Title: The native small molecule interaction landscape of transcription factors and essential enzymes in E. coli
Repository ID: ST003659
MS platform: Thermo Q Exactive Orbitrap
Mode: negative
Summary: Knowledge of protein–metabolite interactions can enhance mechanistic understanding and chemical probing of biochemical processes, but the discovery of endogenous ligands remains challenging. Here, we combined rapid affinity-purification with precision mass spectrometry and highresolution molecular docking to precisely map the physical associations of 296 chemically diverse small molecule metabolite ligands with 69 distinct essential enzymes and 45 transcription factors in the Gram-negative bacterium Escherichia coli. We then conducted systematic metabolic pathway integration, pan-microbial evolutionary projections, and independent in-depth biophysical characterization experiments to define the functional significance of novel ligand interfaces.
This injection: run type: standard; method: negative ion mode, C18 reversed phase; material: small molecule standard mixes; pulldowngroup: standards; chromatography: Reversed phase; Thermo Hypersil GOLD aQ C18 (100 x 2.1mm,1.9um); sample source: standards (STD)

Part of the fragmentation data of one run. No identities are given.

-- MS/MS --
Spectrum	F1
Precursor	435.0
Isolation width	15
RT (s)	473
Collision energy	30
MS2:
103.0 ... 45
119.0 ... 79
131.0 ... 64
147.0 ... 1000
175.0 ... 949
220.9 ... 61
234.9 ... 39
296.9 ... 42
304.9 ... 193
325.2 ... 41
340.9 ... 41
350.9 ... 67
366.9 ... 46
434.9 ... 40

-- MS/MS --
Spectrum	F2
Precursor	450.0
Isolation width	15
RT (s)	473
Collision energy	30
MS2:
57.0 ... 363
87.0 ... 263
97.1 ... 241
103.0 ... 387
117.0 ... 266
119.0 ... 354
131.0 ... 1000
147.0 ... 988
159.0 ... 365
175.0 ... 679
234.9 ... 412
264.9 ... 273
275.0 ... 330
339.0 ... 258

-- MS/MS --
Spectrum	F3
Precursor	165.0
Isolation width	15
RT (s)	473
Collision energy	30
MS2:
69.0 ... 1000
87.0 ... 125
103.0 ... 831
104.0 ... 130
105.0 ... 197
119.0 ... 153
131.0 ... 904
132.0 ... 141
133.0 ... 332
147.0 ... 63

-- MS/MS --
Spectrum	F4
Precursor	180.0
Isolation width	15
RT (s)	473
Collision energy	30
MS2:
119.0 ... 616
147.0 ... 1000
151.0 ... 34
175.0 ... 65

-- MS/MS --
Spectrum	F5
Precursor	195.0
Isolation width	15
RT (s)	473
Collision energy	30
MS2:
57.0 ... 73
62.0 ... 190
133.0 ... 237
151.0 ... 341
154.9 ... 224
155.1 ... 79
161.0 ... 194
163.0 ... 78
169.0 ... 1000
170.0 ... 85
178.9 ... 98
181.0 ... 173
183.0 ... 251
187.0 ... 103

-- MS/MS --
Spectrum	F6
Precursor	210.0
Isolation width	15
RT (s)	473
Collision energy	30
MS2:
103.0 ... 190
131.0 ... 203
133.0 ... 123
144.0 ... 372
153.0 ... 145
161.0 ... 143
169.0 ... 660
175.0 ... 167
181.0 ... 743
183.0 ... 1000
189.0 ... 224
198.0 ... 439
204.0 ... 348
207.0 ... 137

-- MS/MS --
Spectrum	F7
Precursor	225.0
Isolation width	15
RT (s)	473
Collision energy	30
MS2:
103.0 ... 150
131.0 ... 274
133.0 ... 153
149.0 ... 173
153.0 ... 184
159.0 ... 122
167.0 ... 397
181.0 ... 667
182.0 ... 134
189.0 ... 139
195.0 ... 1000
196.0 ... 216
197.0 ... 157
197.0 ... 508

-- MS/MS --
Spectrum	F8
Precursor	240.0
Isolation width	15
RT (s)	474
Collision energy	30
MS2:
89.0 ... 262
103.0 ... 739
117.0 ... 396
131.0 ... 798
133.0 ... 523
147.0 ... 309
151.0 ... 667
175.0 ... 275
181.0 ... 653
189.0 ... 417
196.9 ... 321
203.0 ... 331
209.0 ... 1000
217.0 ... 439

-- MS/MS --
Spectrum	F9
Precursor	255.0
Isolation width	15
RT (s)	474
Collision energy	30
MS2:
89.0 ... 109
103.0 ... 611
117.0 ... 621
121.0 ... 164
131.0 ... 1000
132.0 ... 126
133.0 ... 169
145.0 ... 120
159.0 ... 210
189.0 ... 161
203.0 ... 158
215.0 ... 194
231.0 ... 177
255.2 ... 228

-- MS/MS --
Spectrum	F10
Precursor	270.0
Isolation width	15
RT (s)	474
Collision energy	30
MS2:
62.0 ... 120
103.0 ... 365
115.0 ... 82
117.0 ... 138
119.0 ... 56
121.0 ... 55
131.0 ... 1000
132.0 ... 143
133.0 ... 257
147.0 ... 258
159.0 ... 608
160.0 ... 95
161.0 ... 132
175.0 ... 146

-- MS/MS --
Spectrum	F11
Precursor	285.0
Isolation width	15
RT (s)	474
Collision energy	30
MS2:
62.0 ... 75
103.0 ... 130
119.0 ... 168
131.0 ... 452
132.0 ... 69
133.0 ... 209
147.0 ... 1000
159.0 ... 239
161.0 ... 91
175.0 ... 769
248.9 ... 47
276.9 ... 53
283.3 ... 272
284.3 ... 70

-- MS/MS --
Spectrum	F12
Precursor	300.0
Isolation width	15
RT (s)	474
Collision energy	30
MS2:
62.0 ... 39
119.0 ... 161
147.0 ... 1000
175.0 ... 733
183.0 ... 33
220.9 ... 39
297.2 ... 47

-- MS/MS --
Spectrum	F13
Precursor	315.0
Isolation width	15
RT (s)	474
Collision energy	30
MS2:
57.0 ... 69
99.0 ... 67
133.0 ... 102
147.0 ... 178
151.0 ... 83
151.0 ... 90
175.0 ... 131
183.0 ... 619
234.9 ... 83
311.2 ... 1000
311.3 ... 90
312.2 ... 207
312.3 ... 104
313.2 ... 73

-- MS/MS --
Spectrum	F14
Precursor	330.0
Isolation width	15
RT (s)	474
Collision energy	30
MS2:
69.0 ... 126
89.0 ... 38
103.0 ... 42
117.0 ... 38
147.0 ... 39
167.0 ... 65
181.0 ... 42
183.0 ... 257
311.3 ... 121
325.2 ... 392
326.2 ... 134
327.3 ... 1000
328.3 ... 288
329.3 ... 50

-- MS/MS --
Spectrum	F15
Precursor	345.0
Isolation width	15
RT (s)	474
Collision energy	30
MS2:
103.0 ... 242
117.0 ... 196
131.0 ... 368
133.0 ... 179
147.0 ... 282
175.0 ... 149
183.0 ... 704
220.9 ... 218
266.9 ... 209
310.9 ... 207
324.9 ... 194
339.2 ... 1000
340.2 ... 234
343.3 ... 402

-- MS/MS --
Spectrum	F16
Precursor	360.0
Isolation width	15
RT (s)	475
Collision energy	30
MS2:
103.0 ... 281
131.0 ... 728
133.0 ... 481
147.0 ... 1000
159.0 ... 364
175.0 ... 751
181.0 ... 244
209.0 ... 486
217.0 ... 260
220.9 ... 418
234.9 ... 397
296.9 ... 280
311.0 ... 268
339.0 ... 437

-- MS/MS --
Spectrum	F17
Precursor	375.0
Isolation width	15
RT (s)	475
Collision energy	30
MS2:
103.0 ... 559
117.0 ... 263
131.0 ... 944
133.0 ... 275
147.0 ... 1000
159.0 ... 189
161.0 ... 183
175.0 ... 847
189.0 ... 230
217.0 ... 396
219.0 ... 254
232.9 ... 301
233.0 ... 223
278.9 ... 200

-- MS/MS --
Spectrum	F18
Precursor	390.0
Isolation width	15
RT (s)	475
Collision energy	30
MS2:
103.0 ... 542
117.0 ... 272
119.0 ... 179
131.0 ... 1000
132.0 ... 161
133.0 ... 276
147.0 ... 785
159.0 ... 438
161.0 ... 282
175.0 ... 542
232.9 ... 358
233.0 ... 194
247.0 ... 162
275.0 ... 179

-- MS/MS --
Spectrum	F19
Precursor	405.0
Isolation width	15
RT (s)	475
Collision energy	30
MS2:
103.0 ... 224
117.0 ... 77
119.0 ... 123
131.0 ... 620
132.0 ... 98
133.0 ... 236
147.0 ... 998
159.0 ... 355
161.0 ... 208
175.0 ... 1000
248.9 ... 95
275.0 ... 135
276.9 ... 106
288.9 ... 222

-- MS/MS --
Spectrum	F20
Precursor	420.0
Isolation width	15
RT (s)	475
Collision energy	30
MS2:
83.0 ... 60
103.0 ... 49
119.0 ... 70
131.0 ... 210
133.0 ... 94
147.0 ... 1000
159.0 ... 101
161.0 ... 80
175.0 ... 922
276.9 ... 107
288.9 ... 45
304.9 ... 98
387.3 ... 81
419.3 ... 99

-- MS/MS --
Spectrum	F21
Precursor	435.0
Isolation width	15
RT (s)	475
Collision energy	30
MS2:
57.0 ... 48
119.0 ... 99
131.0 ... 75
147.0 ... 1000
175.0 ... 871
220.9 ... 53
237.0 ... 47
266.9 ... 54
304.9 ... 199
322.9 ... 47
338.9 ... 43
350.9 ... 44
356.9 ... 38
366.9 ... 47

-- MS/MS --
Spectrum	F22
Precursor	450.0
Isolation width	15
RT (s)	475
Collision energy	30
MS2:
57.0 ... 234
87.0 ... 410
97.1 ... 314
103.0 ... 433
117.0 ... 272
131.0 ... 814
147.0 ... 1000
159.0 ... 388
161.0 ... 275
175.0 ... 678
234.9 ... 410
264.9 ... 408
275.0 ... 375
339.0 ... 236

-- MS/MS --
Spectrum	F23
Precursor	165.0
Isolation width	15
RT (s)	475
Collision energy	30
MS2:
69.0 ... 946
87.0 ... 94
103.0 ... 799
104.0 ... 111
105.0 ... 176
115.0 ... 31
119.0 ... 147
131.0 ... 1000
132.0 ... 167
133.0 ... 330
147.0 ... 65
159.0 ... 33

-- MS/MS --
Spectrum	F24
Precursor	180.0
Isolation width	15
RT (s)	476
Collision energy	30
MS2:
119.0 ... 620
147.0 ... 1000
175.0 ... 55

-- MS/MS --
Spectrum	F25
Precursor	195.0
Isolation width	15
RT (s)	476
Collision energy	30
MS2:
62.0 ... 181
109.0 ... 102
133.0 ... 289
135.0 ... 76
151.0 ... 393
153.0 ... 92
154.9 ... 264
161.0 ... 197
169.0 ... 1000
170.0 ... 101
181.0 ... 195
183.0 ... 214
187.0 ... 121
189.0 ... 72

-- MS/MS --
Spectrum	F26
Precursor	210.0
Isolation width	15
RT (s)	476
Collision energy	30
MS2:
103.0 ... 171
131.0 ... 182
144.0 ... 398
153.0 ... 115
161.0 ... 120
169.0 ... 709
175.0 ... 127
181.0 ... 578
183.0 ... 1000
184.0 ... 131
189.0 ... 180
198.0 ... 438
204.0 ... 292
207.0 ... 151

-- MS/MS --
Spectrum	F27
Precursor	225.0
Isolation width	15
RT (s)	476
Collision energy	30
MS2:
103.0 ... 143
131.0 ... 296
133.0 ... 140
149.0 ... 171
153.0 ... 155
167.0 ... 419
181.0 ... 726
182.0 ... 132
183.0 ... 128
189.0 ... 133
195.0 ... 1000
196.0 ... 216
197.0 ... 150
197.0 ... 521

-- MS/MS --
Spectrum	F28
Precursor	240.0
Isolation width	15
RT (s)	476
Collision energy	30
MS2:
103.0 ... 642
117.0 ... 328
131.0 ... 638
133.0 ... 483
147.0 ... 292
151.0 ... 595
175.0 ... 249
181.0 ... 577
189.0 ... 308
196.9 ... 322
203.0 ... 347
209.0 ... 1000
210.0 ... 255
217.0 ... 442

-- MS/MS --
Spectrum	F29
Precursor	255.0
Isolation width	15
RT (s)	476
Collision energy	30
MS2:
89.0 ... 132
103.0 ... 637
117.0 ... 607
121.0 ... 164
131.0 ... 1000
133.0 ... 164
145.0 ... 127
159.0 ... 193
175.0 ... 116
189.0 ... 204
203.0 ... 177
215.0 ... 190
231.0 ... 173
255.2 ... 278

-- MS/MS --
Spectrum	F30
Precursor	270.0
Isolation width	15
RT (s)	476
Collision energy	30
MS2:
62.0 ... 105
103.0 ... 355
105.0 ... 75
115.0 ... 75
117.0 ... 95
131.0 ... 1000
132.0 ... 131
133.0 ... 244
147.0 ... 262
159.0 ... 646
160.0 ... 102
161.0 ... 162
175.0 ... 182
247.0 ... 59
